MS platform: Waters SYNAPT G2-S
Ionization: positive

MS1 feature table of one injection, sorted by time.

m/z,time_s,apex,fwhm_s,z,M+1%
374.299,555,5.4e2,25,-,-
677.474,555,5.4e2,16,-,-
300.882,555,5.3e2,73,-,-
242.846,555,4.9e2,84,-,-
236.169,555,4.8e2,64,-,-
524.821,555,4.0e2,68,-,-
136.048,555,3.8e2,132,-,-
310.832,555,3.4e2,48,-,-
557.088,555,3.2e2,28,-,-
134.070,555,2.7e2,56,-,-
292.070,555,2.1e2,28,-,-
429.315,560,1.5e3,20,-,-
333.273,560,1.3e3,15,-,-
360.241,560,1.2e3,60,-,-
399.210,560,1.1e3,28,-,-
199.179,560,1.0e3,97,-,-
473.338,560,7.5e2,28,-,-
233.076,560,7.5e2,120,-,-
329.241,560,7.0e2,20,-,-
317.134,560,7.0e2,87,-,-
290.072,560,4.7e2,33,-,-
388.848,560,3.9e2,80,-,-
354.281,560,3.8e2,36,-,-
308.204,560,3.6e2,51,-,-
249.144,560,3.2e2,107,-,-
225.108,560,3.1e2,80,-,-
141.065,560,2.8e2,28,-,-
152.081,560,2.5e2,40,-,-
231.144,560,2.2e2,44,-,-
182.894,560,2.1e2,23,-,-
128.953,564,6.2e2,43,-,-
185.888,564,4.8e2,52,-,-
130.064,564,4.3e2,87,-,-
273.093,564,4.2e2,69,-,-
200.861,564,4.1e2,120,-,-
329.206,564,3.8e2,79,-,-
259.113,564,3.7e2,124,-,-
346.786,564,3.2e2,48,-,-
582.775,564,2.7e2,31,-,-
228.268,564,2.7e2,32,-,-
280.095,564,2.6e2,23,-,-
301.073,567,1.3e3,179,-,-
327.227,567,1.3e3,20,-,-
114.066,567,8.9e2,84,-,-
174.081,567,8.3e2,197,-,-
531.386,567,8.2e2,12,-,-
146.980,567,6.7e2,56,-,-
319.257,567,5.3e2,28,-,-
125.071,567,5.2e2,28,-,-
229.103,567,4.7e2,52,-,-
171.061,567,3.4e2,61,-,-
488.867,567,3.0e2,128,-,-
329.193,567,2.8e2,36,-,-
309.165,567,2.8e2,56,-,-
126.077,567,2.7e2,56,-,-
351.151,567,2.2e2,25,-,-
203.064,567,2.1e2,59,-,-
171.148,572,1.7e3,148,-,-
144.981,572,1.2e3,95,-,-
575.407,572,1.2e3,28,-,-
179.063,572,1.2e3,76,-,-
213.145,572,1.1e3,163,-,-
174.126,572,1.1e3,44,-,-
187.125,572,1.1e3,72,-,-
239.087,572,9.0e2,67,-,-
271.186,572,8.4e2,124,-,-
339.247,572,8.0e2,31,-,-
236.165,572,7.0e2,97,-,-
230.246,572,6.9e2,72,-,-
702.858,572,6.2e2,31,-,-
391.278,572,4.3e2,43,-,-
193.130,572,4.3e2,195,-,-
373.231,572,4.2e2,31,-,-
235.129,572,3.9e2,170,-,-
692.829,572,3.8e2,51,-,-
373.217,572,3.8e2,115,-,-
456.833,572,3.4e2,131,-,-
831.712,572,3.3e2,28,-,-
354.892,572,3.3e2,43,-,-
153.102,572,3.3e2,80,-,-
221.114,572,3.1e2,60,-,-
265.139,572,3.1e2,43,-,-
139.086,572,2.5e2,103,-,-
664.511,572,2.4e2,40,-,-
261.108,575,1.9e3,194,1,23
427.241,575,1.1e3,23,-,-
216.921,575,9.1e2,203,-,-
377.322,575,7.2e2,28,-,-
320.861,575,7.1e2,140,-,-
135.002,575,7.0e2,108,-,-
187.093,575,6.4e2,56,-,-
274.168,575,5.8e2,56,-,-
329.227,575,5.7e2,43,-,-
150.102,575,4.8e2,53,-,-
138.054,575,4.7e2,71,-,-
245.134,575,4.6e2,28,-,-
770.843,575,4.4e2,41,-,-
189.112,575,4.4e2,119,-,-
177.112,575,4.4e2,73,-,-
106.950,575,4.3e2,108,-,-
151.096,575,3.9e2,72,-,-
375.211,575,3.7e2,218,-,-
178.133,575,3.1e2,111,-,-
347.288,575,3.1e2,24,-,-
299.181,575,2.5e2,158,-,-
167.117,575,2.3e2,41,-,-
469.322,575,2.0e2,24,-,-
430.910,580,1.8e3,131,-,-
213.109,580,1.3e3,269,-,-
201.072,580,1.2e3,225,-,-
243.119,580,9.9e2,135,-,-
352.895,580,9.1e2,48,-,-
261.129,580,8.9e2,210,-,-
331.206,580,8.8e2,88,-,-
282.219,580,7.7e2,84,-,-
215.088,580,7.6e2,186,-,-
224.028,580,6.9e2,41,-,-
125.106,580,5.0e2,24,-,-
305.155,580,4.6e2,131,-,-
231.120,580,4.5e2,112,-,-
174.937,580,3.5e2,83,-,-
650.844,580,3.1e2,47,-,-
249.106,580,3.0e2,28,-,-
268.848,580,2.8e2,59,-,-
130.158,580,2.5e2,16,-,-
147.090,580,2.3e2,61,-,-
259.092,580,2.1e2,60,-,-
397.290,580,1.7e2,28,-,-
250.176,583,2.0e3,12,-,-
522.593,583,1.2e3,12,-,-
242.924,583,9.2e2,147,-,-
362.299,583,8.9e2,28,-,-
353.263,583,7.7e2,20,-,-
110.071,583,5.9e2,205,-,-
313.160,583,4.7e2,28,-,-
201.109,583,4.6e2,72,-,-
227.125,583,3.7e2,112,-,-
277.101,583,3.4e2,44,-,-
481.308,583,3.3e2,21,-,-
231.117,583,3.3e2,36,-,-
137.070,583,3.0e2,103,-,-
192.137,583,2.9e2,44,-,-
327.175,583,2.3e2,53,-,-
258.138,583,2.2e2,28,-,-
252.874,588,1.1e3,64,-,-
566.883,588,6.4e2,151,-,-
350.249,588,4.6e2,43,-,-
446.886,588,4.2e2,69,-,-
218.918,588,4.1e2,64,-,-
624.840,588,3.9e2,120,-,-
285.126,588,3.6e2,28,-,-
343.171,588,3.2e2,67,-,-
838.833,588,3.1e2,139,-,-
227.122,588,2.9e2,64,-,-
362.923,592,2.0e3,134,-,-
457.346,592,1.7e3,16,-,-
413.320,592,1.4e3,16,-,-
105.953,592,9.9e2,100,-,-
137.106,592,6.5e2,72,-,-
349.269,592,6.2e2,28,-,-
151.122,592,3.4e2,193,-,-
176.118,592,3.4e2,294,-,-
155.153,592,3.4e2,111,-,-
103.075,592,2.4e2,33,-,-
139.123,592,1.9e2,36,-,-
180.079,592,1.9e2,24,-,-
182.190,592,1.9e2,28,-,-
830.721,595,1.8e3,158,-,-
845.691,595,1.3e3,104,1,48
315.175,595,1.0e3,92,-,-
241.105,595,2.6e2,80,-,-
694.826,595,1.9e2,31,-,-
234.893,595,1.8e2,23,-,-
437.181,600,2.1e3,13,-,-
466.313,600,1.3e3,16,-,-
249.183,600,5.8e2,20,-,-
329.227,600,2.8e2,55,-,-
192.111,600,2.4e2,44,-,-
703.541,600,2.2e2,72,-,-
351.150,600,2.1e2,59,-,-
375.244,600,2.0e2,36,-,-
123.099,600,1.5e2,28,-,-
125.082,603,2.1e3,269,-,-
123.091,603,1.2e3,254,-,-
162.102,603,6.0e2,80,-,-
743.683,603,5.9e2,39,-,-
233.079,603,4.4e2,60,-,-
193.133,603,3.0e2,39,-,-
436.854,603,2.2e2,80,-,-
841.713,603,2.1e2,178,-,-
363.248,608,1.8e3,13,-,-
257.134,608,1.1e3,265,-,-
138.102,608,9.0e2,244,-,-
339.285,608,5.5e2,13,-,-
369.295,608,5.3e2,28,-,-
284.292,608,4.5e2,36,-,-
152.117,608,4.5e2,59,-,-
108.080,608,3.7e2,80,-,-
164.118,608,3.5e2,151,-,-
228.268,608,2.9e2,20,-,-
422.878,608,2.7e2,56,-,-
180.065,608,2.6e2,36,-,-
263.160,608,2.6e2,108,-,-
279.156,608,2.4e2,108,-,-
133.075,608,2.1e2,75,-,-
184.978,608,1.5e2,24,-,-
385.231,611,1.3e3,23,-,-
245.098,611,8.3e2,217,-,-
250.177,611,4.4e2,40,-,-
427.204,611,2.8e2,39,-,-
134.096,611,2.3e2,43,-,-
277.173,611,2.2e2,39,-,-
195.122,611,2.0e2,32,-,-
495.334,616,1.0e3,20,-,-
549.408,616,9.3e2,23,-,-
136.111,616,6.6e2,254,-,-
294.937,616,5.5e2,124,-,-
770.846,616,3.1e2,67,-,-
164.143,616,2.8e2,59,-,-
227.953,616,2.6e2,23,-,-
184.111,616,2.6e2,36,-,-
235.165,616,2.4e2,44,-,-
263.195,616,2.2e2,31,-,-
514.796,616,2.0e2,39,-,-
249.179,616,1.8e2,52,-,-
175.033,616,1.7e2,83,-,-
420.881,619,6.4e2,151,-,-
702.856,619,4.3e2,36,-,-
845.676,619,3.4e2,36,-,-
299.109,619,3.1e2,67,-,-
269.134,619,2.9e2,88,-,-
493.341,619,2.9e2,28,-,-
310.832,619,2.4e2,36,-,-
103.075,619,2.2e2,20,-,-
109.075,623,6.1e2,103,-,-
157.083,623,5.9e2,152,-,-
634.872,623,4.5e2,52,-,-
446.881,623,4.0e2,24,-,-
317.117,623,3.9e2,103,-,-
270.976,623,3.2e2,91,-,-
835.751,623,2.6e2,39,-,-
200.237,623,2.5e2,76,-,-
361.240,623,2.4e2,71,-,-
220.107,623,2.4e2,36,-,-
758.211,623,2.3e2,36,-,-
192.138,623,2.2e2,133,-,-
148.112,623,2.0e2,72,-,-
189.049,623,1.8e2,31,-,-
188.127,623,1.4e2,28,-,-
524.356,627,1.8e3,24,-,-
378.897,627,5.9e2,116,-,-
498.897,627,4.7e2,63,-,-
140.068,627,3.3e2,67,-,-
199.094,627,2.7e2,76,-,-
359.201,627,2.2e2,59,-,-
214.251,627,2.1e2,52,-,-
577.512,627,1.9e2,59,-,-
295.152,627,1.7e2,36,-,-
216.130,631,2.2e2,47,-,-
743.673,631,2.0e2,24,-,-
343.128,636,7.9e2,24,-,-
385.288,636,3.3e2,55,-,-
262.111,636,3.0e2,88,-,-
610.177,636,2.8e2,83,-,-
190.134,636,2.7e2,16,-,-
399.306,636,2.0e2,102,-,-
268.850,636,1.6e2,36,-,-
153.113,639,2.7e2,108,-,-
307.148,639,1.7e2,40,-,-
311.124,644,1.9e3,20,-,-
553.380,644,4.9e2,23,-,-
447.099,644,2.7e2,15,-,-
219.108,644,1.8e2,20,-,-
272.151,644,1.8e2,36,-,-
280.191,644,1.6e2,55,-,-
185.114,647,7.5e2,183,-,-
139.098,647,4.0e2,36,-,-
181.094,647,2.5e2,83,-,-
151.098,647,1.8e2,44,-,-
338.340,650,1.5e3,15,-,-
207.107,650,4.4e2,20,-,-
164.106,650,3.1e2,83,-,-
847.695,650,3.1e2,119,-,-
447.899,650,3.0e2,32,-,-
191.128,650,2.8e2,96,-,-
174.101,650,2.0e2,70,-,-
234.892,650,1.9e2,40,-,-
165.138,650,1.4e2,44,-,-
271.150,655,7.5e2,249,-,-
221.115,655,2.8e2,72,-,-
287.144,655,2.7e2,67,-,-
180.113,655,2.6e2,55,-,-
760.815,655,2.6e2,71,-,-
243.943,655,2.3e2,36,-,-
204.124,655,2.2e2,52,-,-
281.170,655,1.4e2,36,-,-
582.397,658,1.4e3,11,2,46
114.091,658,3.3e2,94,-,-
147.091,658,3.2e2,94,-,-
273.129,658,3.1e2,193,-,-
289.174,658,2.7e2,60,-,-
138.091,658,2.2e2,52,-,-
257.097,658,2.2e2,31,-,-
203.065,658,1.6e2,36,-,-
744.683,663,3.1e2,122,-,-
175.084,663,2.8e2,63,-,-
259.153,663,2.0e2,63,-,-
640.816,663,1.6e2,36,-,-
457.266,667,6.4e2,28,-,-
771.600,667,4.9e2,28,-,-
294.934,667,2.3e2,48,-,-
421.329,667,2.0e2,32,-,-
159.100,667,1.9e2,28,-,-
231.140,667,1.7e2,24,-,-
245.133,671,4.7e2,63,-,-
255.119,671,4.3e2,159,-,-
291.154,671,3.0e2,83,-,-
304.297,671,2.9e2,70,-,-
263.197,671,2.3e2,162,-,-
342.267,671,2.2e2,67,-,-
303.139,671,2.0e2,31,-,-
206.190,671,1.9e2,71,-,-
126.077,671,1.5e2,42,-,-
325.270,675,3.6e2,42,-,-
150.090,675,2.7e2,178,-,-
166.133,675,2.6e2,71,-,-
188.117,675,2.0e2,55,-,-
815.699,675,1.6e2,59,-,-
275.163,675,1.6e2,24,-,-
393.295,678,7.3e2,39,-,-
285.128,678,4.7e2,44,-,-
133.075,678,3.2e2,125,-,-
199.093,678,2.8e2,55,-,-
252.195,678,2.2e2,32,-,-
122.071,678,2.0e2,157,-,-
272.193,678,1.2e2,36,-,-
273.092,683,4.2e2,106,-,-
824.756,683,2.8e2,32,-,-
130.158,683,2.3e2,88,-,-
180.103,683,2.3e2,39,-,-
182.189,683,2.2e2,15,-,-
302.075,683,2.0e2,34,-,-
773.610,683,2.0e2,70,-,-
316.180,683,1.8e2,55,-,-
405.170,683,1.7e2,31,-,-
299.143,683,1.6e2,36,-,-
242.844,683,1.6e2,36,-,-
413.321,683,1.5e2,32,-,-
179.063,686,9.9e2,193,-,-
269.133,686,4.2e2,62,-,-
305.154,686,4.0e2,55,-,-
225.109,686,2.9e2,59,-,-
689.510,686,2.4e2,23,-,-
271.162,686,1.3e2,32,-,-
455.308,691,4.1e2,28,-,-
550.623,691,2.4e2,23,-,-
279.153,691,2.1e2,39,-,-
237.108,691,1.9e2,63,-,-
126.085,691,1.8e2,28,-,-
195.123,694,2.8e2,31,-,-
295.185,694,2.2e2,106,-,-
338.105,694,2.2e2,86,-,-
166.117,694,1.9e2,28,-,-
281.168,694,1.9e2,40,-,-
208.108,694,1.3e2,44,-,-
687.473,699,1.1e3,11,-,-
661.458,699,9.0e2,20,-,-
640.437,699,5.5e2,15,-,-
743.677,699,4.7e2,34,-,-
189.114,699,4.6e2,59,-,-
279.193,699,4.5e2,28,-,-
193.131,699,3.7e2,67,-,-
250.175,699,3.3e2,24,-,-
148.111,699,2.6e2,55,-,-
206.189,699,2.0e2,39,-,-
141.101,699,1.4e2,36,-,-
317.189,699,1.2e2,28,-,-
845.704,702,5.6e2,42,-,-
245.100,702,4.4e2,31,-,-
577.509,702,4.1e2,28,-,-
245.137,702,4.0e2,44,-,-
809.729,702,2.6e2,39,-,-
221.074,702,2.4e2,52,-,-
139.122,702,2.0e2,78,-,-
171.061,702,2.0e2,110,-,-
190.096,702,1.8e2,60,-,-
192.173,702,1.8e2,111,-,-
231.083,702,1.7e2,50,-,-
367.149,706,3.8e2,16,-,-
299.107,706,3.2e2,55,-,-
103.075,706,2.8e2,151,-,-
191.103,706,2.6e2,42,-,-
232.167,706,2.4e2,36,-,-
302.140,706,2.3e2,71,-,-
190.133,706,2.3e2,94,-,-
835.740,706,1.8e2,55,-,-
357.144,710,1.7e3,28,1,23
824.765,710,4.3e2,115,-,-
175.131,710,3.7e2,125,-,-
167.117,710,3.4e2,40,-,-
